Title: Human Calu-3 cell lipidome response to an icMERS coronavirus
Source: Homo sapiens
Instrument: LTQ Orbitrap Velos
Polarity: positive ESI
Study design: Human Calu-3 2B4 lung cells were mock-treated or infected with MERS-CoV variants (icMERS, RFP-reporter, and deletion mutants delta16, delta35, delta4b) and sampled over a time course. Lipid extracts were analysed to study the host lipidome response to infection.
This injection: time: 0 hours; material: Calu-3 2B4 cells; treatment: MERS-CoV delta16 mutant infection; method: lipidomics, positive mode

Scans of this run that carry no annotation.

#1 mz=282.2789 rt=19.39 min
BIG PEAKS (over 30%)	247.2542	252.3103	264.3028	265.3056
MID-SIZE PEAKS (10 to 30%)	211.1825
SMALL PEAKS (up to 10%)	95.1046	109.1145	121.0946	123.1606	135.0413

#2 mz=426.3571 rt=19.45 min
BIG PEAKS (over 30%)	367.2806	426.3612
MID-SIZE PEAKS (10 to 30%)	247.2583	255.1380	265.2228	269.2072	283.1602	297.1839	311.2487	409.4069

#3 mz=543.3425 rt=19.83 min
BIG PEAKS (over 30%)	140.1432	215.1277	283.2632
MID-SIZE PEAKS (10 to 30%)	128.9534	284.2686	403.3533	429.3670	430.3622
SMALL PEAKS (up to 10%)	323.2631	460.3831

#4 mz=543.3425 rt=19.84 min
BIG PEAKS (over 30%)	485.3072	525.4315	534.7945
MID-SIZE PEAKS (10 to 30%)	215.1453	283.2966	284.2506	403.3705	430.5019	431.4168	526.2190

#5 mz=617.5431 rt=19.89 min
BIG PEAKS (over 30%)	503.4487	504.4420	505.4220
MID-SIZE PEAKS (10 to 30%)	462.4551	476.3906	477.3968	478.3812
SMALL PEAKS (up to 10%)	461.4270	502.4499	602.5898

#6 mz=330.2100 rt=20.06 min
BIG PEAKS (over 30%)	330.2131
MID-SIZE PEAKS (10 to 30%)	270.2431
SMALL PEAKS (up to 10%)	97.1007	98.9838	100.9918	118.8742	130.0857	136.1192	312.3262	312.3631

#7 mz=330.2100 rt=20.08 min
BIG PEAKS (over 30%)	270.2334	312.3564	313.2693
MID-SIZE PEAKS (10 to 30%)	85.0957	141.0476	190.0980	252.1568	253.0763	256.1596	284.1777

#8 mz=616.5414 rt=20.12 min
BIG PEAKS (over 30%)	503.4823	504.4720
MID-SIZE PEAKS (10 to 30%)	476.4810	477.4729	502.4959
SMALL PEAKS (up to 10%)	140.0709	461.4785	462.4748	475.4345

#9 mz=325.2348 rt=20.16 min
BIG PEAKS (over 30%)	298.2892	307.2136
MID-SIZE PEAKS (10 to 30%)	123.1537	165.1049	267.1829	284.3518	289.3192	308.3488	325.2385
SMALL PEAKS (up to 10%)	283.3399

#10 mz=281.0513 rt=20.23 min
BIG PEAKS (over 30%)	263.2251	264.2247
MID-SIZE PEAKS (10 to 30%)	245.1776	246.2778	262.2603
SMALL PEAKS (up to 10%)	137.0142	151.1324	175.0432	235.2255	239.2204

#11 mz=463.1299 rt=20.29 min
BIG PEAKS (over 30%)	444.4862	445.3984	446.2272
MID-SIZE PEAKS (10 to 30%)	197.1053	255.2123	309.3629	403.4559	405.3921	420.3464	427.4856

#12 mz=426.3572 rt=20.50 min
BIG PEAKS (over 30%)	367.3798	381.3958
MID-SIZE PEAKS (10 to 30%)	265.3043	269.2679	283.2409	297.3024	408.4757	409.4237
SMALL PEAKS (up to 10%)	255.1945	366.2943

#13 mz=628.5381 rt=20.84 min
BIG PEAKS (over 30%)	583.5165
MID-SIZE PEAKS (10 to 30%)	460.4121	628.5379

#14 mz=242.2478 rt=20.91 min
BIG PEAKS (over 30%)	224.2129	225.1362
MID-SIZE PEAKS (10 to 30%)	138.0647	173.1229	201.9486	202.8487	206.1149
SMALL PEAKS (up to 10%)	183.9757	186.0890	226.1029

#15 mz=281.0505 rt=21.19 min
BIG PEAKS (over 30%)	235.2239	245.1905	263.2336
MID-SIZE PEAKS (10 to 30%)	207.1707	264.2197
SMALL PEAKS (up to 10%)	151.0913	155.0269	165.0949	211.2326	246.2275

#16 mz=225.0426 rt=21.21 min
BIG PEAKS (over 30%)	166.9572
MID-SIZE PEAKS (10 to 30%)	105.0333
SMALL PEAKS (up to 10%)	95.0850	123.1178	182.1541	184.8879	184.9698	207.1855

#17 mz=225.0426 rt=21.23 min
BIG PEAKS (over 30%)	179.1413	207.1872
MID-SIZE PEAKS (10 to 30%)	127.0490	137.1297
SMALL PEAKS (up to 10%)	97.1277	105.0794	113.0095	114.0276	124.9480	169.2122

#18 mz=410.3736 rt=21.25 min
BIG PEAKS (over 30%)	327.0779	369.1248
SMALL PEAKS (up to 10%)	154.8186	169.0202	177.0464	207.2147	325.2146	346.8617	350.3029	392.3522

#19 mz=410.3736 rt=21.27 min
BIG PEAKS (over 30%)	369.1570	392.4334
MID-SIZE PEAKS (10 to 30%)	352.3581	393.3369
SMALL PEAKS (up to 10%)	216.9922	350.2990

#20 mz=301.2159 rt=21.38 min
BIG PEAKS (over 30%)	217.0712	283.2178
MID-SIZE PEAKS (10 to 30%)	148.9900	245.2055
SMALL PEAKS (up to 10%)	134.9954	137.0710	163.0204	201.1100	203.1807	259.1648

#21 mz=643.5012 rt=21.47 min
BIG PEAKS (over 30%)	531.3762	643.5020
MID-SIZE PEAKS (10 to 30%)	445.3159	557.4404
SMALL PEAKS (up to 10%)	377.2538	378.2607	475.3143	489.3788	501.3789

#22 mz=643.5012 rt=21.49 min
BIG PEAKS (over 30%)	531.4354
MID-SIZE PEAKS (10 to 30%)	445.4372	557.5463
SMALL PEAKS (up to 10%)	378.3247	475.3408	489.4405	501.4691

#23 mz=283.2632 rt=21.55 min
BIG PEAKS (over 30%)	240.2547	266.2355	267.2597
MID-SIZE PEAKS (10 to 30%)	135.0085	137.1448	241.2703	248.3142
SMALL PEAKS (up to 10%)	201.2070	229.2019	242.1608

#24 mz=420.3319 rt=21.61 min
BIG PEAKS (over 30%)	171.0704	266.2382	403.2504

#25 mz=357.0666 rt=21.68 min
BIG PEAKS (over 30%)	268.9960	287.0069	357.0670
MID-SIZE PEAKS (10 to 30%)	266.9999	285.0092	286.0093
SMALL PEAKS (up to 10%)	149.0589	268.0001	296.2954	341.0329

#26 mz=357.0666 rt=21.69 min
BIG PEAKS (over 30%)	269.1023	287.1914
MID-SIZE PEAKS (10 to 30%)	257.2411	267.0808	268.0169	301.2758	313.3713	321.2370	340.3163	341.1410

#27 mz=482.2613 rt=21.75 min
BIG PEAKS (over 30%)	421.2561
MID-SIZE PEAKS (10 to 30%)	104.0515	167.8764
SMALL PEAKS (up to 10%)	422.2546	465.4148

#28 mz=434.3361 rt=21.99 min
BIG PEAKS (over 30%)	184.0818	322.9232	416.4772	417.3004
MID-SIZE PEAKS (10 to 30%)	125.0004	171.1309	320.9873	349.0096	376.1934	399.3148

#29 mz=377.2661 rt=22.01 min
BIG PEAKS (over 30%)	195.0518	359.3159
MID-SIZE PEAKS (10 to 30%)	123.0562	133.0694	251.2013	261.2337	271.2126	317.2000	319.2827	360.3576

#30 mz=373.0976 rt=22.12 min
BIG PEAKS (over 30%)	268.9962	283.2633	285.0096	287.0067	357.0679
MID-SIZE PEAKS (10 to 30%)	266.9981	283.0480	284.2664	286.0098
SMALL PEAKS (up to 10%)	301.0617

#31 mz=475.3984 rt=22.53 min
BIG PEAKS (over 30%)	363.3398
MID-SIZE PEAKS (10 to 30%)	321.2847	364.3407	419.1999	460.4567
SMALL PEAKS (up to 10%)	209.2086	322.3201	376.3042	403.4920	457.3910

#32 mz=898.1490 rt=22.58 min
BIG PEAKS (over 30%)	524.1500	542.1713
MID-SIZE PEAKS (10 to 30%)	340.1142	797.6191
SMALL PEAKS (up to 10%)	590.3645	810.6548	811.6901	836.5630	840.5207	881.1692

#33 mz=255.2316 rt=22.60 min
BIG PEAKS (over 30%)	237.2487
MID-SIZE PEAKS (10 to 30%)	171.1910	195.1818	219.1475
SMALL PEAKS (up to 10%)	111.0723	143.0718	157.1289	185.1272	199.1190	209.2178

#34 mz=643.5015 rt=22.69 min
BIG PEAKS (over 30%)	490.4281	531.4148	557.4988
MID-SIZE PEAKS (10 to 30%)	378.2663	445.4228	460.4337	475.3542	587.4655	613.5667
SMALL PEAKS (up to 10%)	501.4041

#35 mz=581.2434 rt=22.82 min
BIG PEAKS (over 30%)	393.0864	525.1802	581.2426
MID-SIZE PEAKS (10 to 30%)	337.0238	469.1176
SMALL PEAKS (up to 10%)	147.1169	239.0466	295.1098

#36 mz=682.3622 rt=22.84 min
BIG PEAKS (over 30%)	525.1780	581.2419
MID-SIZE PEAKS (10 to 30%)	393.0863	637.3022
SMALL PEAKS (up to 10%)	184.0728	337.0226	469.1192

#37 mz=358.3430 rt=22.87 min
BIG PEAKS (over 30%)	254.2848	303.0774	312.2710	340.3564
MID-SIZE PEAKS (10 to 30%)	128.9531	280.2986	298.3078	302.1905	302.2088	349.2655

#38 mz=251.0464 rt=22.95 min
BIG PEAKS (over 30%)	233.2035
MID-SIZE PEAKS (10 to 30%)	117.0850	123.0235	125.0618	135.1449	149.1523	175.1447	209.1322
SMALL PEAKS (up to 10%)	167.2082	191.1180

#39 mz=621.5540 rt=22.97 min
BIG PEAKS (over 30%)	322.2676
MID-SIZE PEAKS (10 to 30%)	565.4149	603.7097	604.6077
SMALL PEAKS (up to 10%)	184.0351	533.5599	536.3051	537.5535	561.4745	577.5969

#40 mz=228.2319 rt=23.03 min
BIG PEAKS (over 30%)	128.1166	175.2007	193.1811	210.2315	211.2199
MID-SIZE PEAKS (10 to 30%)	130.0500	169.0301	170.9420	172.1756	192.1576

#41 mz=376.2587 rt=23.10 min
BIG PEAKS (over 30%)	331.2710	358.3795
MID-SIZE PEAKS (10 to 30%)	131.0744	208.0081	244.0841	293.2785	320.3657	357.7625	359.2495
SMALL PEAKS (up to 10%)	222.2050

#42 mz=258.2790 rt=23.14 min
BIG PEAKS (over 30%)	203.2588	241.2236
MID-SIZE PEAKS (10 to 30%)	188.2150	189.1739	199.0928	202.1934	215.1134	216.0058
SMALL PEAKS (up to 10%)	149.1011	161.0665

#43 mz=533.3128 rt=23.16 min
BIG PEAKS (over 30%)	515.3219	516.4093
MID-SIZE PEAKS (10 to 30%)	310.9071	341.3203	392.6876	429.3078	473.4179	488.3894	497.5345
SMALL PEAKS (up to 10%)	447.3720

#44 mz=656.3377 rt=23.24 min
BIG PEAKS (over 30%)	639.4184
MID-SIZE PEAKS (10 to 30%)	597.4532	611.6109	638.4252
SMALL PEAKS (up to 10%)	551.4802	558.6110	571.4332	596.1794	598.5006	610.8183

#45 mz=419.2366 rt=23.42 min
BIG PEAKS (over 30%)	116.9617	221.0889	297.1646	401.3166
MID-SIZE PEAKS (10 to 30%)	193.0714	363.1487
SMALL PEAKS (up to 10%)	181.0694	219.1402	323.2268	345.1676

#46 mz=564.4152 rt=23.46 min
BIG PEAKS (over 30%)	480.4140	508.4877
MID-SIZE PEAKS (10 to 30%)	481.4074
SMALL PEAKS (up to 10%)	364.3335	462.4283	509.4910	546.4487	547.5140

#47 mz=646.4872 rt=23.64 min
BIG PEAKS (over 30%)	534.3690
MID-SIZE PEAKS (10 to 30%)	475.5300	541.4838	599.6271	631.5657
SMALL PEAKS (up to 10%)	380.3554	492.5252	535.4005	628.5377

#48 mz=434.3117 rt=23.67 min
BIG PEAKS (over 30%)	98.9840	280.2997
MID-SIZE PEAKS (10 to 30%)	210.9502	273.1491
SMALL PEAKS (up to 10%)	125.0006	184.0728	192.0297	291.1595	353.3520	410.1619

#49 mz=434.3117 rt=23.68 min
BIG PEAKS (over 30%)	280.2818	304.1749	320.9721	322.9690	376.4220	416.3770	417.3647
MID-SIZE PEAKS (10 to 30%)	191.9471	378.2164	399.2899

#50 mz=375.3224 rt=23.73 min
BIG PEAKS (over 30%)	357.3457	375.3278
MID-SIZE PEAKS (10 to 30%)	191.1963	231.1396	235.2403	253.1440	293.3485	301.3029	339.2959	358.2698

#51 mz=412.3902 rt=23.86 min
BIG PEAKS (over 30%)	394.4768	395.3375
MID-SIZE PEAKS (10 to 30%)	148.0284	353.3262	367.3631
SMALL PEAKS (up to 10%)	301.0976	349.3473	350.3756	354.3536	377.4436

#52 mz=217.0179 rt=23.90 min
BIG PEAKS (over 30%)	155.0399	157.0470	173.0892	199.0691
MID-SIZE PEAKS (10 to 30%)	111.0345
SMALL PEAKS (up to 10%)	95.0337	171.8953	181.1491	189.1096	202.1029

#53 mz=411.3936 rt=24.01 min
BIG PEAKS (over 30%)	216.9577	393.3932
MID-SIZE PEAKS (10 to 30%)	351.3495	352.4035	394.4299
SMALL PEAKS (up to 10%)	218.1030	309.3265	355.2708	369.3201	375.2695

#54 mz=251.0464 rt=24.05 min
BIG PEAKS (over 30%)	233.1760
MID-SIZE PEAKS (10 to 30%)	149.1249	191.0991	205.2180
SMALL PEAKS (up to 10%)	109.0824	123.0553	137.0631	187.2246	215.1737	234.1267

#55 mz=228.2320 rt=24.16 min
BIG PEAKS (over 30%)	128.0755	193.1444	210.1120	211.1133
MID-SIZE PEAKS (10 to 30%)	126.0858	169.9895	175.0446	212.2061
SMALL PEAKS (up to 10%)	89.0185	172.9985

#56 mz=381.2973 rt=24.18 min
BIG PEAKS (over 30%)	363.3356
MID-SIZE PEAKS (10 to 30%)	112.9438	126.9929	321.3308
SMALL PEAKS (up to 10%)	291.3344	307.3202	319.3980	323.3497	339.3721	364.2123

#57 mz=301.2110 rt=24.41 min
BIG PEAKS (over 30%)	283.2345	284.2550
MID-SIZE PEAKS (10 to 30%)	135.0311	149.1202	203.1185	217.0865	227.0999	245.2028	259.2035	273.2709

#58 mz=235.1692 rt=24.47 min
BIG PEAKS (over 30%)	105.0341	179.1500	193.0850	217.1823
MID-SIZE PEAKS (10 to 30%)	151.1293	157.1172	175.1425	218.0171
SMALL PEAKS (up to 10%)	97.0512	128.9242

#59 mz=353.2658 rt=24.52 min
BIG PEAKS (over 30%)	109.0144	123.0583	137.1574	151.0716	165.1860	179.1431	191.1856	193.1073	317.2967	335.3195

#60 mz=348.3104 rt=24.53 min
BIG PEAKS (over 30%)	90.9590	202.0729

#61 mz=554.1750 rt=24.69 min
BIG PEAKS (over 30%)	536.4671	537.5016
MID-SIZE PEAKS (10 to 30%)	369.3926	491.7378	492.3708	496.4413	509.5933	519.5143	535.5741
SMALL PEAKS (up to 10%)	468.6782

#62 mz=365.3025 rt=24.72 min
BIG PEAKS (over 30%)	347.3050
MID-SIZE PEAKS (10 to 30%)	97.0283	123.0508	309.1685	348.2932
SMALL PEAKS (up to 10%)	137.1520	165.0921	207.1878	225.2798	237.2041

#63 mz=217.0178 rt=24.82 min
BIG PEAKS (over 30%)	155.0713	173.0443	199.1289
MID-SIZE PEAKS (10 to 30%)	157.0382
SMALL PEAKS (up to 10%)	83.0879	115.0377	129.1540	159.0619	177.0951	189.0497

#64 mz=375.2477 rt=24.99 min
BIG PEAKS (over 30%)	301.2379
MID-SIZE PEAKS (10 to 30%)	136.9557	357.3122
SMALL PEAKS (up to 10%)	293.2876	302.2464	317.1543	329.3779	347.3761	358.3366	359.0778

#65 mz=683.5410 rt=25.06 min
BIG PEAKS (over 30%)	429.1501
MID-SIZE PEAKS (10 to 30%)	184.0199	355.1269	477.3759	607.6108	609.6231	610.2727	623.3529	665.7000
SMALL PEAKS (up to 10%)	621.3445

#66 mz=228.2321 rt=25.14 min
BIG PEAKS (over 30%)	170.0817	175.1364	210.1521	211.1904
MID-SIZE PEAKS (10 to 30%)	168.0280
SMALL PEAKS (up to 10%)	142.9691	144.0009	158.9454	171.9930	200.2250

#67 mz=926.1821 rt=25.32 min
BIG PEAKS (over 30%)	552.1271	570.1187
MID-SIZE PEAKS (10 to 30%)	340.0023	840.2910	908.4672
SMALL PEAKS (up to 10%)	717.9301	825.6108	839.4183	841.4243	909.3671

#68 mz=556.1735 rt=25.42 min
BIG PEAKS (over 30%)	513.4440	537.8787	538.5997	539.5691
MID-SIZE PEAKS (10 to 30%)	284.2618	436.4019	471.2749	495.8064	521.4794	547.6716

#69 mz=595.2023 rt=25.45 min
BIG PEAKS (over 30%)	184.1188	510.1084	535.4830	537.4414	577.7280
MID-SIZE PEAKS (10 to 30%)	479.5600	495.1308	507.4751	534.3251	559.7004

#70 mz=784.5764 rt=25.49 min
BIG PEAKS (over 30%)	171.1380	184.0733	227.2006
MID-SIZE PEAKS (10 to 30%)	207.9973
SMALL PEAKS (up to 10%)	140.0007	240.8018	277.0562	577.5240	657.4337	747.1130

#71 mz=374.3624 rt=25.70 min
BIG PEAKS (over 30%)	356.3855
MID-SIZE PEAKS (10 to 30%)	357.3442
SMALL PEAKS (up to 10%)	122.0248	358.1815

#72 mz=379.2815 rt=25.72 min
BIG PEAKS (over 30%)	361.3181
MID-SIZE PEAKS (10 to 30%)	319.2978	323.1650
SMALL PEAKS (up to 10%)	108.9976	211.1202	291.2365	305.2206	321.2824	333.2984	343.3619

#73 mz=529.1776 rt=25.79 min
BIG PEAKS (over 30%)	511.4862	512.3014
MID-SIZE PEAKS (10 to 30%)	327.1906	408.3879	469.3654	470.4000	473.3368	493.4016	510.3676
SMALL PEAKS (up to 10%)	155.1151

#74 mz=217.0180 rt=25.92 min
BIG PEAKS (over 30%)	155.0716	173.0623	199.2283
MID-SIZE PEAKS (10 to 30%)	107.0728	113.9318	129.1304	135.1605	158.0359	175.0435
SMALL PEAKS (up to 10%)	85.0847

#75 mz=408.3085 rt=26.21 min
BIG PEAKS (over 30%)	221.1620	250.1696	266.1640	362.3731	363.2757	390.3358
MID-SIZE PEAKS (10 to 30%)	222.1637	249.1434	391.4755	406.4164

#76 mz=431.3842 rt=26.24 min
BIG PEAKS (over 30%)	173.0606	244.0731
MID-SIZE PEAKS (10 to 30%)	209.1294	226.2706	228.2055	312.2735	318.9703	320.9949	385.9462	413.3979

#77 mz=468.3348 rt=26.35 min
BIG PEAKS (over 30%)	294.3155	295.3188	296.3224	314.3328	450.3251	468.3353
MID-SIZE PEAKS (10 to 30%)	312.3260	313.3298	394.2984
SMALL PEAKS (up to 10%)	393.2976

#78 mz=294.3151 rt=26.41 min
BIG PEAKS (over 30%)	248.1630	276.2968	277.2202
MID-SIZE PEAKS (10 to 30%)	110.9558	151.1704	181.2350	249.3038	266.2456
SMALL PEAKS (up to 10%)	192.0652	259.2890

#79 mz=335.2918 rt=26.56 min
BIG PEAKS (over 30%)	317.3586
MID-SIZE PEAKS (10 to 30%)	277.2927	279.2725
SMALL PEAKS (up to 10%)	109.1332	111.0790	113.0476	122.9910	151.1328	165.1999	299.2953

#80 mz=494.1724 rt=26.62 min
BIG PEAKS (over 30%)	475.4313	476.4222
MID-SIZE PEAKS (10 to 30%)	339.3924	448.5353	477.4930
SMALL PEAKS (up to 10%)	320.3696	409.3188	434.4297	450.4816	453.1760

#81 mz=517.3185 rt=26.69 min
BIG PEAKS (over 30%)	321.2211	323.1693	499.4881
MID-SIZE PEAKS (10 to 30%)	275.2764	443.3364	457.3495	461.2321
SMALL PEAKS (up to 10%)	454.4328	481.4490	486.8362

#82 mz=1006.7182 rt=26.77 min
BIG PEAKS (over 30%)	273.1310	277.2285	291.2089	295.2046	351.2896	515.4274	535.4016	641.4904	659.4634	989.7804

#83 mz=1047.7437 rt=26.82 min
BIG PEAKS (over 30%)	795.6780	871.4052	961.2437	962.7096	989.8431	1003.8160	1011.9621	1012.6392	1026.1825	1029.7845

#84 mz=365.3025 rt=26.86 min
BIG PEAKS (over 30%)	347.2958
MID-SIZE PEAKS (10 to 30%)	109.1145	123.0849	291.3254	307.2639	329.3574	348.3427
SMALL PEAKS (up to 10%)	151.0823	165.1363	323.3226

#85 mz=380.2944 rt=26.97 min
BIG PEAKS (over 30%)	268.1518	324.2722
MID-SIZE PEAKS (10 to 30%)	362.3595	363.4200
SMALL PEAKS (up to 10%)	152.0748	212.1931	269.2294	294.8487	321.3087	325.3049

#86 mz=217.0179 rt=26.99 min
BIG PEAKS (over 30%)	135.0629	155.1008	157.1081	173.0737	175.1069	189.2420	199.0488
MID-SIZE PEAKS (10 to 30%)	129.0875	130.0079	161.2100

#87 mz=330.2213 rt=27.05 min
BIG PEAKS (over 30%)	312.3262
MID-SIZE PEAKS (10 to 30%)	128.9541	294.3155
SMALL PEAKS (up to 10%)	130.0873	164.9195	166.0958	180.9595	268.2996	270.2425	282.3167

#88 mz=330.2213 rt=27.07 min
BIG PEAKS (over 30%)	312.3259
MID-SIZE PEAKS (10 to 30%)	313.2593
SMALL PEAKS (up to 10%)	203.0617	218.1694	254.2335	289.2131	294.3643

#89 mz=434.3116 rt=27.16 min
BIG PEAKS (over 30%)	320.8980	323.0291	376.3074	377.3043	415.8558	416.5105	417.4191
MID-SIZE PEAKS (10 to 30%)	323.9049	346.0334	375.2173

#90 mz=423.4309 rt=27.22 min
BIG PEAKS (over 30%)	140.0619	405.3990
MID-SIZE PEAKS (10 to 30%)	349.3398
SMALL PEAKS (up to 10%)	363.3837	387.4019	406.3857

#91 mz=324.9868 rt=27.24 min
BIG PEAKS (over 30%)	289.2637	307.2712
MID-SIZE PEAKS (10 to 30%)	95.0341	123.0337	149.0705	163.0853	191.1599
SMALL PEAKS (up to 10%)	108.9834	137.0778	267.1400

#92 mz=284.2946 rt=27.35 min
BIG PEAKS (over 30%)	284.2987
MID-SIZE PEAKS (10 to 30%)	267.2685
SMALL PEAKS (up to 10%)	151.1066	186.2334	223.1395	224.2635	233.2038	242.1961	243.0794	248.1735

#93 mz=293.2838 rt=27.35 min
BIG PEAKS (over 30%)	293.2819
MID-SIZE PEAKS (10 to 30%)	95.0852	97.1009	109.1010	123.1167	137.1325	149.1326	167.1432	191.1793	275.2737

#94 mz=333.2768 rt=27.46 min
BIG PEAKS (over 30%)	135.0045	315.2848
MID-SIZE PEAKS (10 to 30%)	147.0902	151.1288	165.0965	209.1660	237.2245	247.9807	271.3203	273.1027

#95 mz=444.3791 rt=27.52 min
BIG PEAKS (over 30%)	300.3407	426.4179	427.4514	429.0823
MID-SIZE PEAKS (10 to 30%)	311.2335	325.3607	385.4481	386.1885	388.2800
SMALL PEAKS (up to 10%)	408.9127

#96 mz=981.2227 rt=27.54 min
BIG PEAKS (over 30%)	503.1437	533.3062	716.5878	717.6003	783.6801	895.9249	896.6978	937.0908	951.6735	963.7208

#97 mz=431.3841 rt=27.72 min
BIG PEAKS (over 30%)	98.9839
MID-SIZE PEAKS (10 to 30%)	312.2972	343.0159	361.0268
SMALL PEAKS (up to 10%)	95.0855	123.1175	128.9535	149.0448	208.9535	311.2928

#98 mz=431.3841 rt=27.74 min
BIG PEAKS (over 30%)	228.1839	244.1393	343.0766
MID-SIZE PEAKS (10 to 30%)	163.0487	173.0552	209.1383	227.1907	318.9305	321.0032	413.4289

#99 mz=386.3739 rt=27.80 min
BIG PEAKS (over 30%)	368.3658	369.3480
MID-SIZE PEAKS (10 to 30%)	326.3239
SMALL PEAKS (up to 10%)	217.2219	298.3534	323.1877	324.3754	325.2654	341.3086	350.3719

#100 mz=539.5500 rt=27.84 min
BIG PEAKS (over 30%)	270.2790	344.1169
SMALL PEAKS (up to 10%)	128.9534	184.0747	236.0271	274.8566	334.3076	345.1193	373.1627
